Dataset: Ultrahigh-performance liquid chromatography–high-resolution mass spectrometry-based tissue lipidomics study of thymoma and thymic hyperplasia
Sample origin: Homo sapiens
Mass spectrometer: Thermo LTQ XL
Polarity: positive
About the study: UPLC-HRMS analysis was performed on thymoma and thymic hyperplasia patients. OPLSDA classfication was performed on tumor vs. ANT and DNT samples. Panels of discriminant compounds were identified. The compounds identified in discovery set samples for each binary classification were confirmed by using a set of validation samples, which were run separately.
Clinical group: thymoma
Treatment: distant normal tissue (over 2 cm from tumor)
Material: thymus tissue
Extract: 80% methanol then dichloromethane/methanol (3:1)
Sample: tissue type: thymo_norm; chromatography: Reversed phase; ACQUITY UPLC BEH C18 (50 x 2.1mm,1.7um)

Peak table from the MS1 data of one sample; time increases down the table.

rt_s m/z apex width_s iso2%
582 688.585 7.1e3 15 -
582 540.532 4.0e3 18 -
582 198.697 3.4e3 8 -
583 790.532 3.9e3 20 -
583 908.963 3.5e3 34 -
583 794.762 2.7e3 12 -
583 884.519 2.7e3 14 -
585 686.569 1.8e4 10 -
585 660.554 6.9e3 12 -
585 795.568 4.3e3 16 -
585 745.619 4.1e3 19 -
586 198.695 3.4e3 23 -
587 123.055 4.9e4 127 -
587 670.668 3.3e3 13 -
587 759.605 2.5e3 13 -
587 923.304 2.5e3 37 -
588 596.522 4.0e3 15 -
588 684.553 3.0e3 13 -
589 712.585 5.1e3 13 -
590 774.598 2.3e4 23 -
590 624.553 6.9e3 14 -
590 758.603 3.4e3 18 -
590 909.298 3.0e3 34 -
590 824.612 2.8e3 20 -
591 908.630 2.6e3 28 -
595 116.143 4.4e4 66 -
595 733.619 1.4e4 15 -
595 776.614 4.2e3 16 -
595 796.618 3.8e3 16 -
596 650.569 7.1e3 12 -
597 640.621 2.0e4 15 -
597 172.096 3.3e3 23 -
598 117.138 4.6e4 33 -
598 622.538 4.7e3 18 -
600 641.625 6.3e3 15 -
602 145.169 8.0e4 20 -
602 196.154 6.3e3 26 -
602 171.185 3.0e3 39 -
604 688.219 5.6e3 17 -
605 346.330 2.7e3 24 -
606 838.629 2.7e3 27 -
607 196.806 7.6e3 5 -
607 794.741 3.7e3 13 -
608 273.493 4.8e3 23 -
609 684.295 8.0e3 15 56
609 836.612 6.8e3 17 -
609 684.132 6.8e3 7 -
609 684.113 6.2e3 11 -
609 684.102 5.7e3 14 -
609 717.224 4.2e3 10 -
609 686.282 3.7e3 6 -
609 552.533 3.6e3 17 -
609 618.233 2.7e3 18 -
609 686.104 2.6e3 12 -
609 684.027 2.6e3 14 -
610 684.303 6.0e3 14 76
610 685.148 5.8e3 19 -
610 198.687 4.3e3 13 -
610 684.374 3.2e3 10 -
611 748.582 2.7e4 20 -
611 686.174 1.9e4 11 22
611 712.266 2.8e3 7 -
611 669.173 2.7e3 9 -
612 740.262 1.6e4 14 37
612 690.190 8.2e3 16 -
612 685.117 4.2e3 18 -
612 686.123 3.9e3 9 -
612 685.336 3.6e3 14 -
612 685.079 3.4e3 10 -
612 766.533 3.1e3 12 -
613 685.174 2.5e4 12 -
613 687.220 1.0e4 12 -
613 171.053 7.0e3 17 -
613 171.303 5.4e3 16 -
613 837.616 3.9e3 18 -
613 685.109 3.6e3 16 -
613 684.984 3.3e3 10 -
613 735.210 3.1e3 16 -
613 686.033 2.7e3 10 -
614 684.171 2.3e4 15 -
614 196.802 8.9e3 18 -
614 746.621 7.6e3 15 -
614 684.281 7.4e3 15 38
614 687.228 7.0e3 16 -
614 684.121 5.8e3 11 -
614 685.128 4.4e3 15 -
614 171.552 3.5e3 17 -
615 716.224 1.1e4 16 -
615 684.254 7.9e3 20 -
615 146.173 5.3e3 6 -
615 603.504 3.7e3 8 -
615 429.329 3.4e3 13 -
615 965.990 2.7e3 18 -
616 814.619 1.1e4 21 -
616 198.689 4.9e3 19 -
616 792.562 4.8e3 31 -
616 685.274 3.6e3 14 -
616 794.749 3.4e3 46 -
616 684.318 3.3e3 14 -
616 686.301 2.9e3 11 -
617 745.619 1.5e4 18 -
618 684.153 6.6e3 20 -
618 684.261 6.5e3 11 -
618 742.268 3.1e3 21 -
618 794.766 3.1e3 9 -
619 196.799 7.0e3 4 -
620 685.179 1.4e4 4 -
620 550.626 6.7e3 34 -
621 775.601 2.0e4 18 -
621 685.256 4.3e3 8 -
621 824.613 3.6e3 14 -
621 115.086 3.0e3 12 -
623 790.557 4.9e4 29 -
623 800.613 6.4e3 23 -
623 797.650 2.9e3 12 -
625 774.598 5.2e4 15 -
626 794.754 2.6e3 5 -
629 802.629 4.9e3 18 -
629 587.542 3.1e3 12 -
630 720.588 7.1e4 16 8
630 771.635 3.2e3 19 -
632 586.538 7.9e3 13 -
634 551.629 3.6e3 45 -
636 196.807 5.3e3 7 -
636 558.507 2.8e3 16 -
637 746.604 7.6e4 19 -
637 662.569 1.4e4 13 -
637 634.538 1.1e4 17 -
638 102.130 4.8e3 7 -
638 596.629 2.6e3 13 -
640 115.122 3.7e4 272 -
640 747.607 2.5e4 25 -
640 785.585 6.9e3 16 -
640 196.804 6.0e3 35 -
640 198.693 3.9e3 17 -
642 688.585 2.9e4 16 -
642 660.554 2.3e4 15 -
642 796.618 1.6e4 18 -
642 613.557 1.3e4 15 -
642 734.567 4.4e3 17 -
642 794.758 2.6e3 17 -
644 166.086 3.8e3 73 -
644 690.591 2.7e3 13 -
645 145.169 7.6e4 6 -
645 584.523 1.9e4 17 -
645 784.582 1.6e4 17 -
646 612.554 4.6e4 15 -
646 596.642 2.6e3 13 -
647 689.588 1.0e4 18 -
647 524.537 2.9e3 18 -
648 794.566 5.2e3 16 -
650 714.600 7.3e3 16 -
651 686.568 4.9e3 15 -
652 771.569 8.7e3 18 -
654 180.080 3.1e3 58 -
655 150.112 8.8e3 32 -
656 770.566 2.1e4 16 -
656 800.613 8.2e3 16 -
658 134.986 6.8e3 183 -
659 752.556 4.9e3 17 -
663 622.611 6.0e4 15 5
663 550.553 1.7e4 11 -
663 687.205 2.6e3 19 -
664 838.629 1.7e4 17 -
664 732.550 4.4e3 17 -
664 388.340 2.8e3 158 -
665 800.231 2.7e3 16 -
667 123.055 4.7e4 66 -
667 595.612 6.3e3 14 -
667 198.687 3.2e3 25 -
667 117.101 2.9e3 10 -
667 840.636 2.8e3 22 -
670 799.899 2.6e3 20 -
671 990.793 2.9e3 40 -
671 152.070 2.9e3 35 -
672 117.138 4.7e4 44 -
674 772.619 2.9e4 18 11
675 962.762 2.7e3 17 -
676 615.493 1.7e4 14 -
676 760.582 1.4e4 17 -
676 478.291 3.7e3 10 -
676 794.748 2.6e3 43 -
677 738.601 4.0e3 11 -
677 198.692 3.5e3 21 -
677 785.892 3.1e3 29 -
679 631.467 5.1e3 17 -
679 663.475 4.7e3 14 -
679 638.545 2.6e3 16 -
680 610.557 2.8e3 9 -
680 346.330 2.7e3 54 -
682 654.564 3.3e3 23 -
684 734.603 3.1e3 26 -
685 657.482 7.3e3 16 -
685 689.489 3.4e3 16 -
685 764.617 3.0e3 11 -
686 641.509 1.5e4 16 -
686 196.797 5.7e3 10 -
686 689.608 3.2e3 25 -
686 785.223 2.7e3 19 -
688 660.574 3.3e3 21 -
